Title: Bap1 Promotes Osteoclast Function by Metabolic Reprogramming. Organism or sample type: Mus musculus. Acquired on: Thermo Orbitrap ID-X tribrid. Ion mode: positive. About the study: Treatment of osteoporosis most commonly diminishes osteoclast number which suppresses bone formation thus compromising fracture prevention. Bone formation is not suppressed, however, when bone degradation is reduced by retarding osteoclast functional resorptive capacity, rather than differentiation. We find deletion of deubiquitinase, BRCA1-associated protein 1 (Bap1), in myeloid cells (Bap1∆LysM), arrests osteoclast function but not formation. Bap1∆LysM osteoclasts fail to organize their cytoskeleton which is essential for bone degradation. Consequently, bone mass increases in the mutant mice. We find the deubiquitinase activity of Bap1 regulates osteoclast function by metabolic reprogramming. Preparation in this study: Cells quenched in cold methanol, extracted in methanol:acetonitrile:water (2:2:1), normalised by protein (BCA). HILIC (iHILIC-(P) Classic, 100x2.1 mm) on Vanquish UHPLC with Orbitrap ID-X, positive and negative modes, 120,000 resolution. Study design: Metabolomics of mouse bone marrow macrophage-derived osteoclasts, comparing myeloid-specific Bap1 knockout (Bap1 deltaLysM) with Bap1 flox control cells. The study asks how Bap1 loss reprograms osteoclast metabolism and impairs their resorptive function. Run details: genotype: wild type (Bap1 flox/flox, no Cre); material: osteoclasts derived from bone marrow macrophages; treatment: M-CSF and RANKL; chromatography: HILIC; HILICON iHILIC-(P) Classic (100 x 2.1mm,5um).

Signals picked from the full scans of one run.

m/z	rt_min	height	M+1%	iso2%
293.177	9.38	1.4e5	28	-
124.087	9.38	6.9e4	8	-
244.171	9.38	5.4e4	25	-
127.073	9.38	2.9e4	-	-
257.179	9.38	1.7e4	-	-
97.065	9.38	1.1e4	-	-
185.092	9.38	9.4e3	-	-
487.335	9.38	8.8e3	-	-
319.708	9.38	8.4e3	-	-
102.128	9.41	8.4e4	-	-
257.671	9.41	6.2e4	-	-
214.647	9.41	4.9e4	29	-
208.653	9.41	4.1e4	-	-
278.172	9.41	2.3e4	-	-
490.764	9.41	2.0e4	43	-
514.335	9.41	1.8e4	-	-
113.071	9.41	1.7e4	-	-
259.668	9.41	1.7e4	-	-
301.187	9.41	1.5e4	-	-
523.018	9.41	1.3e4	-	-
273.179	9.41	1.2e4	-	-
445.313	9.41	1.1e4	-	-
139.087	9.41	1.1e4	-	-
366.199	9.41	1.0e4	-	-
254.949	9.41	9.9e3	-	-
132.066	9.41	9.6e3	-	-
206.154	9.41	9.5e3	-	-
305.693	9.41	9.1e3	-	-
136.087	9.41	8.6e3	-	-
146.980	9.44	1.6e5	-	-
292.697	9.44	8.1e4	24	-
179.128	9.44	4.3e4	32	-
173.479	9.44	2.7e4	-	-
109.076	9.44	2.0e4	-	-
295.685	9.44	1.7e4	44	-
250.171	9.44	1.2e4	-	-
360.193	9.44	9.1e3	-	-
112.076	9.44	8.7e3	-	-
308.692	9.44	8.6e3	-	-
141.066	9.44	8.5e3	-	-
369.250	9.47	1.9e5	18	-
185.128	9.47	4.1e4	29	-
416.298	9.47	2.4e4	-	-
572.863	9.47	1.9e4	-	-
194.085	9.47	1.8e4	-	-
130.086	9.47	1.6e4	-	-
359.193	9.47	1.3e4	60	-
522.767	9.47	1.1e4	-	-
288.179	9.47	1.0e4	-	-
365.207	9.47	8.5e3	-	-
258.174	9.50	4.7e4	25	-
265.668	9.50	2.5e4	-	-
272.682	9.50	2.4e4	33	-
416.873	9.50	2.3e4	-	-
145.986	9.50	1.6e4	-	-
411.240	9.50	1.3e4	-	-
191.104	9.50	1.2e4	-	-
271.182	9.50	1.2e4	-	-
408.732	9.50	1.2e4	-	-
300.677	9.50	1.2e4	48	-
530.329	9.50	9.6e3	-	-
236.653	9.50	9.2e3	-	-
115.087	9.54	2.1e5	-	-
273.174	9.54	2.8e4	-	-
244.663	9.54	1.2e4	-	-
138.091	9.57	1.8e5	-	-
338.198	9.57	5.4e4	35	-
293.189	9.57	2.3e4	-	-
228.656	9.57	1.7e4	-	-
596.809	9.57	9.9e3	-	-
324.682	9.57	9.9e3	-	-
141.051	9.57	9.7e3	-	-
239.648	9.57	9.1e3	-	-
259.164	9.57	9.1e3	-	-
411.918	9.57	8.6e3	-	-
302.182	9.57	8.5e3	-	-
273.671	9.60	7.1e4	23	-
142.061	9.60	3.2e4	-	-
374.276	9.60	2.4e4	-	-
223.157	9.60	2.1e4	-	-
237.163	9.60	2.0e4	-	-
394.891	9.60	1.7e4	-	-
353.198	9.60	9.3e3	-	-
545.340	9.60	8.5e3	-	-
99.092	9.60	8.4e3	-	-
286.182	9.63	3.4e4	47	-
258.666	9.63	2.4e4	-	-
278.664	9.63	1.8e4	-	-
123.067	9.63	1.7e4	-	-
444.304	9.63	1.1e4	-	-
302.835	9.63	1.1e4	-	-
473.308	9.63	8.8e3	-	-
130.109	9.66	1.3e5	5	-
114.066	9.66	7.6e4	-	-
491.793	9.66	1.8e4	-	-
288.679	9.66	1.3e4	-	-
307.174	9.66	1.3e4	-	-
594.845	9.66	1.0e4	-	-
444.238	9.66	1.0e4	-	-
271.674	9.66	9.7e3	-	-
147.984	9.66	8.3e3	-	-
340.204	9.69	1.3e4	-	-
301.672	9.69	1.1e4	-	-
137.071	9.73	1.7e5	6	-
264.666	9.73	9.5e4	23	-
116.071	9.73	6.5e4	-	-
328.198	9.73	4.2e4	46	-
244.651	9.73	2.9e4	-	-
354.201	9.73	1.7e4	-	-
266.171	9.73	1.5e4	-	-
123.964	9.73	1.3e4	-	-
237.158	9.73	1.3e4	-	-
217.631	9.73	1.1e4	-	-
243.158	9.73	1.0e4	-	-
193.132	9.73	9.7e3	-	-
222.656	9.76	1.2e5	24	-
133.097	9.76	6.8e4	-	-
201.645	9.76	3.0e4	25	-
252.150	9.76	1.8e4	-	-
186.124	9.76	1.3e4	-	-
279.671	9.76	1.2e4	39	-
120.056	9.76	1.1e4	-	-
123.055	9.79	2.0e5	6	-
228.145	9.79	9.9e3	-	-
255.098	9.82	4.2e4	-	-
283.164	9.82	1.7e4	32	-
293.669	9.82	1.1e4	-	-
98.071	9.85	2.3e5	-	-
160.076	9.85	3.0e4	-	-
264.679	9.85	2.7e4	34	-
302.692	9.85	1.5e4	-	-
296.172	9.85	1.2e4	-	-
344.198	9.85	1.2e4	-	-
318.682	9.85	1.2e4	-	-
402.282	9.85	1.0e4	-	-
70.065	9.85	9.3e3	-	-
144.066	9.85	8.5e3	-	-
245.161	9.88	3.4e4	-	-
251.166	9.88	1.3e4	-	-
237.145	9.88	1.0e4	-	-
352.706	9.88	9.7e3	-	-
259.164	9.88	9.7e3	-	-
401.879	9.88	8.4e3	-	-
281.171	9.88	8.3e3	-	-
189.135	9.92	2.0e4	-	-
443.298	9.92	1.2e4	-	-
123.055	9.95	2.2e5	-	-
229.148	9.95	1.0e4	-	-
161.128	9.98	8.3e4	6	-
236.156	9.98	5.8e4	20	-
144.102	9.98	2.8e4	-	-
417.282	9.98	1.8e4	-	-
299.687	9.98	9.1e3	-	-
459.293	9.98	8.5e3	-	-
138.091	10.01	1.7e5	-	-
223.148	10.01	1.5e5	24	-
102.128	10.01	6.6e4	-	-
208.653	10.01	3.3e4	23	-
230.150	10.01	1.2e4	-	-
243.145	10.04	1.6e4	-	-
396.887	10.04	1.3e4	-	-
98.060	10.04	1.1e4	-	-
227.642	10.04	1.0e4	-	-
246.181	10.08	2.0e5	9	-
124.087	10.08	6.2e4	-	-
214.634	10.08	2.6e4	24	-
215.648	10.08	2.1e4	-	-
445.288	10.08	1.8e4	-	-
291.677	10.08	1.4e4	-	-
132.077	10.11	1.9e5	-	-
114.066	10.11	1.4e5	4	-
258.110	10.11	3.9e4	-	-
242.917	10.11	3.1e4	-	-
317.193	10.11	2.2e4	-	-
128.954	10.11	2.0e4	-	-
147.076	10.11	1.6e4	-	-
130.050	10.11	1.3e4	-	-
270.156	10.11	1.2e4	-	-
440.863	10.11	1.1e4	-	-
171.113	10.14	6.4e4	-	-
136.062	10.14	6.0e4	-	-
104.107	10.14	5.1e4	-	-
396.899	10.14	4.1e4	-	-
346.245	10.14	2.7e4	16	-
418.881	10.14	2.0e4	-	-
258.156	10.14	1.7e4	-	-
128.071	10.14	1.1e4	-	-
238.153	10.17	1.4e5	17	-
284.177	10.17	1.6e4	30	-
260.148	10.17	1.6e4	-	-
173.479	10.17	1.6e4	-	-
228.637	10.17	1.2e4	-	-
239.149	10.17	1.2e4	-	-
475.299	10.20	2.1e4	19	-
273.653	10.20	1.1e4	-	-
124.087	10.27	5.8e4	7	-
366.193	10.27	2.7e4	36	-
372.261	10.27	2.0e4	-	-
460.834	10.27	1.8e4	-	-
259.937	10.27	1.1e4	-	-
